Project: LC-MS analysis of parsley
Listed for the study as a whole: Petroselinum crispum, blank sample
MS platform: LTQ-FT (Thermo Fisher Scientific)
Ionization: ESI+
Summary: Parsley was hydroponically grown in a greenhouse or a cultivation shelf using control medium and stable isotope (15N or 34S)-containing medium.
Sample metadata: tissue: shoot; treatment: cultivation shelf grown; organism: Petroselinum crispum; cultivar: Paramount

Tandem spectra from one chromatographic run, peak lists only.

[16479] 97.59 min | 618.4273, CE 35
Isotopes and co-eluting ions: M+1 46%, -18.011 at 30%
- BIG PEAKS, 50-100%: 393.2839, 600.4517, 601.4013
- MID-SIZE PEAKS, 15-50%: 221.1876, 363.1970, 375.3669, 392.4654, 394.3309, 561.5051, 582.5239

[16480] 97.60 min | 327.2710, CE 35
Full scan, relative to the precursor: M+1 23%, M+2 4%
- BIG PEAKS, 50-100%: 309.2293, 310.2710
- MID-SIZE PEAKS, 15-50%: 286.3471
- SMALL PEAKS, 0-15%: 128.9602, 155.0468, 227.0271, 249.1944, 250.1945, 268.2452, 285.6845

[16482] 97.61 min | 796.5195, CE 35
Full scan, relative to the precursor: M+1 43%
- BIG PEAKS, 50-100%: 734.4120
- MID-SIZE PEAKS, 15-50%: 467.5324, 632.4901, 752.8163, 777.3952, 778.4889
- SMALL PEAKS, 0-15%: 519.2386, 623.6884, 735.5301, 750.4343

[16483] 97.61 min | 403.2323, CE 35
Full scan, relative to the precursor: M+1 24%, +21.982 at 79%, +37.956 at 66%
- BIG PEAKS, 50-100%: 329.0194
- MID-SIZE PEAKS, 15-50%: 319.1848, 360.9632
- SMALL PEAKS, 0-15%: 153.0664, 217.0143, 269.0879, 272.9066, 318.1889, 328.2904, 385.3628

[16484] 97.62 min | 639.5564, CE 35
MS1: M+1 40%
- BIG PEAKS, 50-100%: 389.2856, 621.4807
- MID-SIZE PEAKS, 15-50%: 371.2372, 387.3802, 407.0198, 579.3494, 597.5058, 607.2858, 611.6146, 620.7126

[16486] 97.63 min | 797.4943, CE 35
- BIG PEAKS, 50-100%: 519.3698, 779.4871
- MID-SIZE PEAKS, 15-50%: 547.4698, 565.3500, 609.7036, 623.3422, 633.6552, 735.3912, 753.2610, 778.4349

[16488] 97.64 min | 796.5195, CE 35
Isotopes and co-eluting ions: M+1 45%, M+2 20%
- BIG PEAKS, 50-100%: 734.2189
- MID-SIZE PEAKS, 15-50%: 468.0956, 519.4832, 588.4378, 614.4127, 721.6572, 777.4438, 778.5588, 779.7228
- SMALL PEAKS, 0-15%: 316.3349

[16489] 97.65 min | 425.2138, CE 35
- BIG PEAKS, 50-100%: 365.2238
- SMALL PEAKS, 0-15%: 281.1463, 309.2018, 327.1813, 366.3829, 367.3234, 369.2652, 379.2452, 383.4220, 407.3286

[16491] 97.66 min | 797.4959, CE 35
- BIG PEAKS, 50-100%: 519.2593
- MID-SIZE PEAKS, 15-50%: 633.4799, 778.9607, 779.8030
- SMALL PEAKS, 0-15%: 485.2318, 503.5546, 625.5510, 642.0117, 735.7217, 751.1840

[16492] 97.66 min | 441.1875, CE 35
- BIG PEAKS, 50-100%: 423.4090
- MID-SIZE PEAKS, 15-50%: 367.7899, 395.4371, 422.3069
- SMALL PEAKS, 0-15%: 301.2925, 341.2447, 353.2134, 381.3701, 405.2528, 409.0405

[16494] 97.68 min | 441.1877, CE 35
- BIG PEAKS, 50-100%: 367.7954, 422.3866, 423.4368
- MID-SIZE PEAKS, 15-50%: 301.2642, 353.2569, 381.1534, 391.2396, 395.2544, 398.9730, 405.2779

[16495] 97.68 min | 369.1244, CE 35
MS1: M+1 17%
- BIG PEAKS, 50-100%: 243.0335, 261.0870
- MID-SIZE PEAKS, 15-50%: 165.0479, 166.0355, 181.0728, 256.1173, 351.2695
- SMALL PEAKS, 0-15%: 188.9913, 279.0664, 327.1564

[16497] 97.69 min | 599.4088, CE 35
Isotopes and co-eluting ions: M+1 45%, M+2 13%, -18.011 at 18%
- BIG PEAKS, 50-100%: 415.1852, 583.3290
- MID-SIZE PEAKS, 15-50%: 416.3251, 582.4865
- SMALL PEAKS, 0-15%: 365.3221, 391.3027, 411.3303, 507.7422, 508.5069, 564.4786

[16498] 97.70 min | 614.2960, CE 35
- BIG PEAKS, 50-100%: 595.3748
- MID-SIZE PEAKS, 15-50%: 357.2697, 415.3389, 553.4753, 596.4467, 597.4831
- SMALL PEAKS, 0-15%: 521.4451, 554.6451, 567.8665, 577.4295

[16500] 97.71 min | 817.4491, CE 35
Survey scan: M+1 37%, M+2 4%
- BIG PEAKS, 50-100%: 507.3259, 798.6846, 799.6102
- MID-SIZE PEAKS, 15-50%: 491.3948, 492.3794, 493.5696, 539.4518, 567.4595, 717.2741, 787.0647

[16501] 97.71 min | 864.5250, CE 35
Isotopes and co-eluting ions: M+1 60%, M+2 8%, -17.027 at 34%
- BIG PEAKS, 50-100%: 743.3416, 846.7863, 847.4789
- MID-SIZE PEAKS, 15-50%: 477.3468, 551.6435, 581.2161, 593.5788, 683.3406, 729.4554, 845.5870

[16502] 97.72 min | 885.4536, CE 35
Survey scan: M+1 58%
- BIG PEAKS, 50-100%: 721.4765
- MID-SIZE PEAKS, 15-50%: 866.6147, 867.6559
- SMALL PEAKS, 0-15%: 555.3724, 557.4800, 575.3577, 750.4120, 811.3732, 827.6895, 831.7663

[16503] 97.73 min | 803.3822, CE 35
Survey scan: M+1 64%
- BIG PEAKS, 50-100%: 271.0746, 491.3980, 492.3934, 671.4414
- MID-SIZE PEAKS, 15-50%: 493.4080, 552.4103
- SMALL PEAKS, 0-15%: 551.3669, 653.4480, 704.3925, 784.6691

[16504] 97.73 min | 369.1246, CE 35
- BIG PEAKS, 50-100%: 243.0881, 261.1000
- MID-SIZE PEAKS, 15-50%: 164.9932, 166.0350, 181.1199, 189.0842, 256.1714, 351.2757
- SMALL PEAKS, 0-15%: 279.0928, 327.1327

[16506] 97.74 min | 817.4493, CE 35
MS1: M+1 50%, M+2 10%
- BIG PEAKS, 50-100%: 507.3829, 567.3209, 798.5757, 799.5486
- MID-SIZE PEAKS, 15-50%: 491.5445, 492.3635, 493.5031, 539.7480, 654.6399, 742.4420

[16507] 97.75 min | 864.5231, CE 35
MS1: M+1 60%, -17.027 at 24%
- BIG PEAKS, 50-100%: 743.3079, 847.3148
- MID-SIZE PEAKS, 15-50%: 683.3190, 845.9570
- SMALL PEAKS, 0-15%: 329.1421, 611.3868, 655.3542, 679.5712, 773.5978, 829.3836

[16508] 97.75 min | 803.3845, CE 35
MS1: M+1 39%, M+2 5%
- BIG PEAKS, 50-100%: 271.1591, 491.3947, 492.3685, 671.3501
- MID-SIZE PEAKS, 15-50%: 551.4167, 552.4299
- SMALL PEAKS, 0-15%: 493.3471, 553.5601, 653.6276, 704.5579

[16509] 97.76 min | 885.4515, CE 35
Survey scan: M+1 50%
- BIG PEAKS, 50-100%: 721.4778
- MID-SIZE PEAKS, 15-50%: 867.6815
- SMALL PEAKS, 0-15%: 557.5778, 573.5379, 722.2079, 750.3546, 781.7917, 785.4932, 827.6443, 866.5546

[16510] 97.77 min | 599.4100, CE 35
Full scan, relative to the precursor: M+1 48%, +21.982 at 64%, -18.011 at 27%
- BIG PEAKS, 50-100%: 507.5280, 581.5247
- MID-SIZE PEAKS, 15-50%: 221.2227, 515.4269, 563.3481, 580.8824
- SMALL PEAKS, 0-15%: 233.2164, 299.2857, 391.3233, 553.5605

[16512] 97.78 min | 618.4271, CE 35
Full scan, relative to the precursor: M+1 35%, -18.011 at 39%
- BIG PEAKS, 50-100%: 599.4888, 600.4748
- MID-SIZE PEAKS, 15-50%: 393.2002, 525.3324, 581.6161
- SMALL PEAKS, 0-15%: 221.0741, 374.7711, 394.2296, 557.5231, 582.5220

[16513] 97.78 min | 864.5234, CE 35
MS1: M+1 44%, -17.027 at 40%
- BIG PEAKS, 50-100%: 683.2590, 846.9854
- MID-SIZE PEAKS, 15-50%: 743.3220, 847.6313, 848.3952
- SMALL PEAKS, 0-15%: 477.3862, 501.4879, 519.4770, 744.2913, 829.5448

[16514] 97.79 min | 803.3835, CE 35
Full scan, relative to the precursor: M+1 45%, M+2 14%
- BIG PEAKS, 50-100%: 271.1157
- MID-SIZE PEAKS, 15-50%: 272.1585, 671.3122, 672.4051
- SMALL PEAKS, 0-15%: 491.3161, 492.4276, 493.4943, 553.5421, 705.5544, 785.5318

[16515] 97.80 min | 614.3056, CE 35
- BIG PEAKS, 50-100%: 415.3346, 595.3909, 596.4221, 597.4705
- MID-SIZE PEAKS, 15-50%: 357.2277, 359.2684, 521.3171, 553.5352, 554.6978, 567.5822

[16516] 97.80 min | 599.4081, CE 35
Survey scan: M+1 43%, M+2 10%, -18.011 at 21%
- BIG PEAKS, 50-100%: 507.3846, 580.9407, 581.5956
- MID-SIZE PEAKS, 15-50%: 221.1022, 391.3868, 515.4660, 541.4813, 563.3201
- SMALL PEAKS, 0-15%: 209.0506, 233.2824

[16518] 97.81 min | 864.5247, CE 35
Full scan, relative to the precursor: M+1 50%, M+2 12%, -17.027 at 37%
- BIG PEAKS, 50-100%: 683.1688, 847.4449
- MID-SIZE PEAKS, 15-50%: 501.4542, 519.3890, 665.4328, 743.3007, 846.6542, 848.4260
- SMALL PEAKS, 0-15%: 828.8542, 829.4738

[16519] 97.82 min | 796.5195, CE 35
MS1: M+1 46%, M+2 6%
- BIG PEAKS, 50-100%: 519.4447
- MID-SIZE PEAKS, 15-50%: 778.6749, 779.7179
- SMALL PEAKS, 0-15%: 301.1673, 491.3011, 589.6365, 607.5921, 613.4208, 633.6685, 735.4029

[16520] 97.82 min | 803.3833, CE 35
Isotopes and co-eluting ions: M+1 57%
- BIG PEAKS, 50-100%: 271.0804, 671.3282
- MID-SIZE PEAKS, 15-50%: 672.4612
- SMALL PEAKS, 0-15%: 272.1642, 491.3929, 492.4258, 493.4009, 653.3771, 705.5775, 785.6616

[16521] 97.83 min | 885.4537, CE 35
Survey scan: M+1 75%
- BIG PEAKS, 50-100%: 721.4753
- MID-SIZE PEAKS, 15-50%: 722.5374
- SMALL PEAKS, 0-15%: 556.6107, 637.1807, 713.7745, 727.3543, 827.7402, 850.7885, 867.5378, 868.4286

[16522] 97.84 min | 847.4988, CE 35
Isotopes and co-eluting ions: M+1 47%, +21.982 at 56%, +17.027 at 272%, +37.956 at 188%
- BIG PEAKS, 50-100%: 829.6288
- MID-SIZE PEAKS, 15-50%: 491.2990, 519.5457, 520.7043, 535.3997, 627.6099, 689.0797, 759.5668, 787.5815, 828.5233

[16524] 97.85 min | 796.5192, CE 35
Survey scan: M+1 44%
- BIG PEAKS, 50-100%: 519.4650
- MID-SIZE PEAKS, 15-50%: 633.3634, 778.8595, 779.5651
- SMALL PEAKS, 0-15%: 301.2324, 419.3469, 468.5614, 735.3227, 751.4591, 752.8811

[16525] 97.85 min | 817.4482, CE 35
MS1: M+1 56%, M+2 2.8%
- BIG PEAKS, 50-100%: 507.2678, 567.4291
- MID-SIZE PEAKS, 15-50%: 508.2935, 539.3373, 799.5761, 800.5757
- SMALL PEAKS, 0-15%: 493.5660, 719.9421, 759.5765, 773.4246

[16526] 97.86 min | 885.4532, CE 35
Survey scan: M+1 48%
- BIG PEAKS, 50-100%: 721.4621
- MID-SIZE PEAKS, 15-50%: 722.5117
- SMALL PEAKS, 0-15%: 435.2537, 557.2773, 648.7132, 669.4083, 700.5515, 751.7184, 867.4704, 869.9632

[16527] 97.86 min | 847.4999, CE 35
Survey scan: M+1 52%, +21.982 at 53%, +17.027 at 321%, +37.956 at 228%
- BIG PEAKS, 50-100%: 553.2684, 828.8577
- MID-SIZE PEAKS, 15-50%: 519.4182, 567.5289, 569.0763, 619.4114, 745.7107, 803.1871, 815.6562, 829.8209

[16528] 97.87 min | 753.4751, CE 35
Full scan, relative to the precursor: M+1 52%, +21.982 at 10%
- BIG PEAKS, 50-100%: 735.4741
- MID-SIZE PEAKS, 15-50%: 565.6085, 573.5303, 585.2385, 589.6439, 591.6103, 601.3127, 693.4393, 707.0773, 734.5610

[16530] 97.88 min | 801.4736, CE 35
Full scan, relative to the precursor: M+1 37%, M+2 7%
- BIG PEAKS, 50-100%: 491.3867
- MID-SIZE PEAKS, 15-50%: 551.4130
- SMALL PEAKS, 0-15%: 333.3267, 453.3636, 636.6173, 639.6207, 689.5114, 703.5033, 743.5528, 782.7091

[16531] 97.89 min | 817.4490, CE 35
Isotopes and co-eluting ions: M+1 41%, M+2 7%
- BIG PEAKS, 50-100%: 507.2256
- MID-SIZE PEAKS, 15-50%: 508.3386, 539.4921, 567.4160, 799.7051, 800.6778
- SMALL PEAKS, 0-15%: 540.9470, 568.4549, 702.7058, 781.3852

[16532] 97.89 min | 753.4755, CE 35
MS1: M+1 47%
- BIG PEAKS, 50-100%: 735.7079
- MID-SIZE PEAKS, 15-50%: 431.1128, 541.7838, 591.1738, 619.4494, 685.6005, 708.2873, 709.5213, 721.2316, 734.7053

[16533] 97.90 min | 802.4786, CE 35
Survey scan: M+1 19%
- BIG PEAKS, 50-100%: 491.3630
- MID-SIZE PEAKS, 15-50%: 492.4112, 551.3607
- SMALL PEAKS, 0-15%: 333.2508, 453.3613, 552.4905, 639.5806, 689.5180, 703.5284, 704.6114

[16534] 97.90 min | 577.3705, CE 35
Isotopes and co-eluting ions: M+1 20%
- BIG PEAKS, 50-100%: 558.5045, 559.4099
- MID-SIZE PEAKS, 15-50%: 515.4789, 517.5129, 518.5319
- SMALL PEAKS, 0-15%: 355.2574, 405.3588, 443.2211, 490.4276, 519.5745

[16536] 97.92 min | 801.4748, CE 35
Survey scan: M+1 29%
- BIG PEAKS, 50-100%: 491.3488
- MID-SIZE PEAKS, 15-50%: 551.4666
- SMALL PEAKS, 0-15%: 333.3450, 453.3180, 636.5892, 639.6323, 689.5372, 703.4802, 743.4850, 783.6904

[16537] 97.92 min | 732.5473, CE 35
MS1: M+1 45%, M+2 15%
- BIG PEAKS, 50-100%: 715.3494
- SMALL PEAKS, 0-15%: 257.3037, 301.2568, 308.9866, 353.1062, 547.3749, 671.6380, 686.2365, 687.9145, 713.6938

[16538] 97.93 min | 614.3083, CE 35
- BIG PEAKS, 50-100%: 595.4603, 596.4006
- MID-SIZE PEAKS, 15-50%: 356.2740, 357.1847, 415.3123, 433.3547, 521.3049, 553.4370, 567.4589, 597.4300

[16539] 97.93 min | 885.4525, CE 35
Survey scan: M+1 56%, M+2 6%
- BIG PEAKS, 50-100%: 722.5154
- MID-SIZE PEAKS, 15-50%: 721.7280, 723.6627, 869.6059
- SMALL PEAKS, 0-15%: 558.6741, 687.4280, 731.5123, 761.5084, 803.3462, 868.6367

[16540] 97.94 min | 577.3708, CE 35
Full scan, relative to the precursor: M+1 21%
- BIG PEAKS, 50-100%: 558.5237, 559.4405
- MID-SIZE PEAKS, 15-50%: 517.3384, 519.5201, 531.4146, 541.3985
- SMALL PEAKS, 0-15%: 401.2900, 413.2911, 545.5477, 560.3875

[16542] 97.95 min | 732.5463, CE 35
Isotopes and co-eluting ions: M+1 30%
- BIG PEAKS, 50-100%: 715.5167
- MID-SIZE PEAKS, 15-50%: 714.8410
- SMALL PEAKS, 0-15%: 264.7079, 300.9529, 492.7374, 547.3867, 620.7930, 627.1517, 672.7620, 697.4230

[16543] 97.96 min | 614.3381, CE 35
- BIG PEAKS, 50-100%: 595.4578, 596.4228, 597.4337
- MID-SIZE PEAKS, 15-50%: 433.5211, 553.4702, 567.4998, 568.5685, 578.7526
- SMALL PEAKS, 0-15%: 359.1261, 521.1951

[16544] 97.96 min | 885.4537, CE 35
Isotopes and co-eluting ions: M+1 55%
- BIG PEAKS, 50-100%: 722.4970
- MID-SIZE PEAKS, 15-50%: 721.6281, 723.6477, 868.5682
- SMALL PEAKS, 0-15%: 631.3638, 752.6068, 840.6971, 850.9682, 869.5007, 870.1126

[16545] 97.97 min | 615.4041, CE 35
- BIG PEAKS, 50-100%: 597.4266
- MID-SIZE PEAKS, 15-50%: 596.4792, 598.3727
- SMALL PEAKS, 0-15%: 221.1634, 375.3042, 415.2770, 523.4453, 541.4276, 568.5751, 579.4780

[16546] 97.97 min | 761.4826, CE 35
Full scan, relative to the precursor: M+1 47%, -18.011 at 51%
- BIG PEAKS, 50-100%: 715.2927, 742.6348, 743.6024
- MID-SIZE PEAKS, 15-50%: 573.7367, 599.4077, 603.5216, 644.8248, 647.3908, 687.7669, 717.4980

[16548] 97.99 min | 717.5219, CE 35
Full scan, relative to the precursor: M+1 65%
- BIG PEAKS, 50-100%: 520.3658, 583.2661, 699.5886, 700.6218
- MID-SIZE PEAKS, 15-50%: 241.2786, 349.2118, 491.7455, 519.5000, 606.6008, 630.6131

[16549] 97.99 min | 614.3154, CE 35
- BIG PEAKS, 50-100%: 595.4216
- MID-SIZE PEAKS, 15-50%: 415.2914, 433.0021, 554.2477, 556.5674, 567.4366, 568.4774, 577.7600, 596.4765, 597.4770

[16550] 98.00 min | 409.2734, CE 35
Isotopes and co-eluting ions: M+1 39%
- BIG PEAKS, 50-100%: 221.1093, 300.2369, 391.4090
- MID-SIZE PEAKS, 15-50%: 201.1465, 209.2079, 280.1852, 287.2180, 329.2590, 377.1254
- SMALL PEAKS, 0-15%: 229.1241

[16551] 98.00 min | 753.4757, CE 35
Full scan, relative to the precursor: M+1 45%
- BIG PEAKS, 50-100%: 735.5871, 736.5364
- MID-SIZE PEAKS, 15-50%: 282.3328, 563.8005, 581.5476, 592.1706, 637.6061, 726.3862, 734.0679, 737.2908

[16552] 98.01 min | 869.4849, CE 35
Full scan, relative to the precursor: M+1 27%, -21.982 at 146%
- BIG PEAKS, 50-100%: 705.5754
- SMALL PEAKS, 0-15%: 541.3987, 557.5096, 559.4990, 734.4092, 743.5340, 851.0982, 851.7350

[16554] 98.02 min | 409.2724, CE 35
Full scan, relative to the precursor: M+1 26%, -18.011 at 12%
- BIG PEAKS, 50-100%: 221.1872, 300.2600, 391.3526
- MID-SIZE PEAKS, 15-50%: 201.2207, 209.2009, 280.2216, 287.2998, 377.0565
- SMALL PEAKS, 0-15%: 329.3405, 335.3139

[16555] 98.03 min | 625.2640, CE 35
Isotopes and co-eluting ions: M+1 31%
- BIG PEAKS, 50-100%: 607.3155
- SMALL PEAKS, 0-15%: 373.3751, 546.3840, 547.4690, 557.4124, 565.4469, 575.3704, 589.4534, 593.4594

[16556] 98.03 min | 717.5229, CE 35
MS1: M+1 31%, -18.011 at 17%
- BIG PEAKS, 50-100%: 519.4735, 520.4691, 583.5186, 699.7556, 700.7885
- MID-SIZE PEAKS, 15-50%: 439.4316, 491.5538, 499.0778, 605.6277, 606.4551

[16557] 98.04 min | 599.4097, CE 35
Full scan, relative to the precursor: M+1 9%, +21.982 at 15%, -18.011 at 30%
- BIG PEAKS, 50-100%: 507.3849, 581.4681
- MID-SIZE PEAKS, 15-50%: 221.1659, 415.2013, 508.3633, 515.5115, 563.5173, 582.4371, 583.2316
- SMALL PEAKS, 0-15%: 233.1058

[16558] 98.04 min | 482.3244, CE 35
- BIG PEAKS, 50-100%: 341.3193, 464.1823
- MID-SIZE PEAKS, 15-50%: 465.2527
- SMALL PEAKS, 0-15%: 197.9359, 283.2362, 310.2829, 364.2097, 410.8848, 421.1537, 433.3154

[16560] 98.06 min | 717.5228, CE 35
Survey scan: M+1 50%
- BIG PEAKS, 50-100%: 519.4843
- MID-SIZE PEAKS, 15-50%: 439.3362, 591.3441, 605.4933, 698.9733, 699.7781
- SMALL PEAKS, 0-15%: 389.4728, 583.3313, 657.0533, 671.4123

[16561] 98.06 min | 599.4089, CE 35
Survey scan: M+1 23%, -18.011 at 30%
- BIG PEAKS, 50-100%: 507.3676, 581.5070, 582.5266
- MID-SIZE PEAKS, 15-50%: 221.1715, 415.2073, 508.4633, 515.3889, 563.6114
- SMALL PEAKS, 0-15%: 203.1467, 557.5681

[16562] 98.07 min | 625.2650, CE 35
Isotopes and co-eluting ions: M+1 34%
- BIG PEAKS, 50-100%: 607.2953
- SMALL PEAKS, 0-15%: 373.2358, 546.4824, 547.5065, 557.4260, 565.3830, 575.4422, 589.4872

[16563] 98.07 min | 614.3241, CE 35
- BIG PEAKS, 50-100%: 595.3986, 596.4594
- MID-SIZE PEAKS, 15-50%: 415.3355, 553.5980, 597.4300
- SMALL PEAKS, 0-15%: 359.1330, 473.3177, 554.5569, 567.4249, 568.4725

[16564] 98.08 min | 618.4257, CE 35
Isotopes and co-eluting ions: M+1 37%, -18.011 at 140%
- BIG PEAKS, 50-100%: 599.4643, 600.4636
- MID-SIZE PEAKS, 15-50%: 581.4918
- SMALL PEAKS, 0-15%: 221.1976, 431.4579, 466.7159, 525.5380, 557.3242, 559.4364, 582.4547

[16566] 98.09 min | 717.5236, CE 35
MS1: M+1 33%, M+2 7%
- BIG PEAKS, 50-100%: 519.3754
- MID-SIZE PEAKS, 15-50%: 439.3787, 699.5186
- SMALL PEAKS, 0-15%: 499.5335, 520.2292, 583.4979, 591.4888, 605.3596, 673.6557, 698.5139

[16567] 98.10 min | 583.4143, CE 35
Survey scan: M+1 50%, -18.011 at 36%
- BIG PEAKS, 50-100%: 491.5326, 564.4715, 565.5432
- MID-SIZE PEAKS, 15-50%: 221.1092, 509.5002, 515.3267
- SMALL PEAKS, 0-15%: 235.1848, 247.1656, 377.2984, 409.4922

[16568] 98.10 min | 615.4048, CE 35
- BIG PEAKS, 50-100%: 597.4144
- MID-SIZE PEAKS, 15-50%: 407.3510, 596.4473, 598.3694
- SMALL PEAKS, 0-15%: 220.9789, 415.3771, 461.3007, 523.6088, 541.4412, 579.1262

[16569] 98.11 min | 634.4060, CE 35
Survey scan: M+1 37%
- BIG PEAKS, 50-100%: 493.4810, 616.3940
- SMALL PEAKS, 0-15%: 224.1351, 360.2717, 536.5707, 541.5495, 573.5841, 575.4899, 588.6387, 617.3827

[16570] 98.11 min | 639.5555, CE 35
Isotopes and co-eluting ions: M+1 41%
- BIG PEAKS, 50-100%: 389.2743, 407.0950, 621.5016, 622.5375
- MID-SIZE PEAKS, 15-50%: 371.3176, 387.1711, 390.3371, 609.5887, 611.5570, 623.3123

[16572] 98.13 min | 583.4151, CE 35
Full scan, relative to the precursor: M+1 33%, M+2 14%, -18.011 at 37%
- BIG PEAKS, 50-100%: 491.4151, 565.4807
- MID-SIZE PEAKS, 15-50%: 547.4890, 564.5545
- SMALL PEAKS, 0-15%: 221.2668, 223.1265, 361.2887, 425.3937, 429.2944, 509.2746

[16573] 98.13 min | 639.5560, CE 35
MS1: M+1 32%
- BIG PEAKS, 50-100%: 389.2571, 621.4706
- MID-SIZE PEAKS, 15-50%: 371.3715, 387.3281, 407.0066, 581.5032, 611.5366, 620.7050
- SMALL PEAKS, 0-15%: 597.4826, 607.3597

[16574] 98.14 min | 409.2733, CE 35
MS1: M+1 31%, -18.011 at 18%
- BIG PEAKS, 50-100%: 301.2496, 391.2807, 392.3380
- MID-SIZE PEAKS, 15-50%: 201.1685, 221.0653, 222.1121, 229.2314, 287.2614, 288.2885, 300.2529

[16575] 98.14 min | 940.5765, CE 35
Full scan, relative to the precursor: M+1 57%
- BIG PEAKS, 50-100%: 611.1821, 720.3981, 869.0041, 895.7244, 921.7237, 922.7355
- MID-SIZE PEAKS, 15-50%: 865.9178, 882.6837, 893.8015, 904.5790

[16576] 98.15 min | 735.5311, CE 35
- BIG PEAKS, 50-100%: 717.5613
- MID-SIZE PEAKS, 15-50%: 455.0602, 521.4113, 675.8003, 716.5617
- SMALL PEAKS, 0-15%: 408.7734, 544.3557, 600.3909, 655.3425, 689.3989

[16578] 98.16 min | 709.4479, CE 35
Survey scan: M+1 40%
- BIG PEAKS, 50-100%: 663.4476
- MID-SIZE PEAKS, 15-50%: 690.2508, 691.2875
- SMALL PEAKS, 0-15%: 552.5552, 575.3018, 607.4701, 619.3030, 643.1252, 646.9003, 664.4988

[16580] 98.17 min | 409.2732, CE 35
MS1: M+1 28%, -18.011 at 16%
- BIG PEAKS, 50-100%: 391.2890, 392.4056
- MID-SIZE PEAKS, 15-50%: 201.2153, 209.2198, 221.1400, 229.1737, 287.3003, 300.1592, 301.2281
- SMALL PEAKS, 0-15%: 353.3435

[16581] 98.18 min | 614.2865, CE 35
- BIG PEAKS, 50-100%: 595.4557, 596.5034
- MID-SIZE PEAKS, 15-50%: 357.1877, 358.1625, 459.4619, 521.3913, 567.5750, 577.4699, 597.4897
- SMALL PEAKS, 0-15%: 415.2722

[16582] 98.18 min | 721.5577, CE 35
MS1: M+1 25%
- BIG PEAKS, 50-100%: 689.3804, 703.6447
- MID-SIZE PEAKS, 15-50%: 335.2507, 373.3781, 391.3234, 449.4160, 519.4620, 547.5722, 641.5567, 702.8020

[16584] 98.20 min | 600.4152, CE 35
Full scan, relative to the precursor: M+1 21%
- BIG PEAKS, 50-100%: 582.5309, 583.4669
- MID-SIZE PEAKS, 15-50%: 222.1534, 361.3700, 379.3818, 411.4039, 415.3371, 508.4587, 539.4321, 557.4566

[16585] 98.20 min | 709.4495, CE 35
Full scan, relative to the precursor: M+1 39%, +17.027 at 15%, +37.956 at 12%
- BIG PEAKS, 50-100%: 663.3854
- MID-SIZE PEAKS, 15-50%: 690.6304, 691.6528
- SMALL PEAKS, 0-15%: 548.3925, 551.5937, 555.3698, 607.6432, 651.1050, 673.6201, 677.8125

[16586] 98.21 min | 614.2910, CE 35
- BIG PEAKS, 50-100%: 595.3945, 596.3882, 597.3436
- MID-SIZE PEAKS, 15-50%: 356.0457, 357.0258, 358.2180, 433.3012, 539.2635, 567.8619, 569.7027

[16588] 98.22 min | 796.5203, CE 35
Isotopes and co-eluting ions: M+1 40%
- BIG PEAKS, 50-100%: 734.4127, 778.5150
- MID-SIZE PEAKS, 15-50%: 467.1407, 468.4098, 519.3609, 565.5625, 642.4649, 646.0901, 664.5353, 698.7844

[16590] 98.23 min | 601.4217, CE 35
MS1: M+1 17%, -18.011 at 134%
- BIG PEAKS, 50-100%: 582.4992, 583.4423
- MID-SIZE PEAKS, 15-50%: 221.2458, 379.1166, 411.3032, 415.2446, 508.4491, 557.4341
- SMALL PEAKS, 0-15%: 365.3230, 451.4009

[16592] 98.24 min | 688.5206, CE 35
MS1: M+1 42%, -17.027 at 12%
- BIG PEAKS, 50-100%: 671.4384
- MID-SIZE PEAKS, 15-50%: 301.0198, 670.6605
- SMALL PEAKS, 0-15%: 474.7281, 475.3303, 503.1859, 531.1476, 627.5274, 629.7999, 669.5532

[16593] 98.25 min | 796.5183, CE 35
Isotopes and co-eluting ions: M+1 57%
- BIG PEAKS, 50-100%: 734.3958, 752.7472, 778.8629
- MID-SIZE PEAKS, 15-50%: 468.5454, 514.2617, 577.2596, 632.4525, 633.5856, 760.0171, 778.0682

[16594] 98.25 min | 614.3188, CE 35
- BIG PEAKS, 50-100%: 595.4377, 596.5140
- MID-SIZE PEAKS, 15-50%: 357.2249, 569.4688, 597.3923
- SMALL PEAKS, 0-15%: 433.3022, 486.4949, 521.4742, 553.3738, 567.6946

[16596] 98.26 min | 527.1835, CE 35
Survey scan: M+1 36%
- BIG PEAKS, 50-100%: 327.2767, 509.3482
- MID-SIZE PEAKS, 15-50%: 508.5544
- SMALL PEAKS, 0-15%: 328.1487, 403.1881, 453.4612, 481.2639, 495.1887, 510.4301, 517.7289

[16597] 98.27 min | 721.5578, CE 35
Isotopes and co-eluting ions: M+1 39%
- BIG PEAKS, 50-100%: 702.9877, 703.7996
- MID-SIZE PEAKS, 15-50%: 391.1570, 493.2543, 541.6574, 661.5262, 663.7181, 675.3825, 677.8812, 689.3166

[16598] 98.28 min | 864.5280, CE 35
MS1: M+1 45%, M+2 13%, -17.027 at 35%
- BIG PEAKS, 50-100%: 683.1985, 847.2487
- MID-SIZE PEAKS, 15-50%: 828.4548, 846.1299
- SMALL PEAKS, 0-15%: 521.3245, 609.1066, 665.3450, 679.2701, 729.6981, 817.5022

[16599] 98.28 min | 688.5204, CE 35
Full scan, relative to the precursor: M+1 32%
- BIG PEAKS, 50-100%: 671.4818
- MID-SIZE PEAKS, 15-50%: 670.7405
- SMALL PEAKS, 0-15%: 300.9905, 375.4466, 490.2770, 503.4223, 530.9257, 583.4293, 645.3193, 669.7904

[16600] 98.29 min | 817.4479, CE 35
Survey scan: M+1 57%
- BIG PEAKS, 50-100%: 539.3724, 731.4503, 798.6323, 799.6404
- MID-SIZE PEAKS, 15-50%: 535.2410, 537.0337, 538.4443, 617.7632, 730.7641, 771.3005

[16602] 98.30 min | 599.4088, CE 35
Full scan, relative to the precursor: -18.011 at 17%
- BIG PEAKS, 50-100%: 581.5316
- MID-SIZE PEAKS, 15-50%: 221.1638, 507.4164
- SMALL PEAKS, 0-15%: 233.2246, 377.2823, 391.2658, 527.5284, 541.5948, 563.6750, 580.3851

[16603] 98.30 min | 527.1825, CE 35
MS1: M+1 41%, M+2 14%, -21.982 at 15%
- BIG PEAKS, 50-100%: 327.3487, 509.3610
- SMALL PEAKS, 0-15%: 277.0837, 328.3818, 385.2397, 393.2886, 403.4548, 495.2375, 508.3893, 510.4516

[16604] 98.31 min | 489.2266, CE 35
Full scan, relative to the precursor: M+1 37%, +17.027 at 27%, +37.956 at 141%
- BIG PEAKS, 50-100%: 293.1190, 383.1768, 471.4588
- MID-SIZE PEAKS, 15-50%: 209.1639, 229.1141, 247.1965, 265.2478, 369.1477, 401.1491, 470.4628

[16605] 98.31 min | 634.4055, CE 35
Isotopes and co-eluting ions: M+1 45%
- BIG PEAKS, 50-100%: 493.4417, 616.4165
- SMALL PEAKS, 0-15%: 221.2258, 282.3426, 378.1863, 536.5176, 575.5659, 576.5851, 591.3526, 597.5388
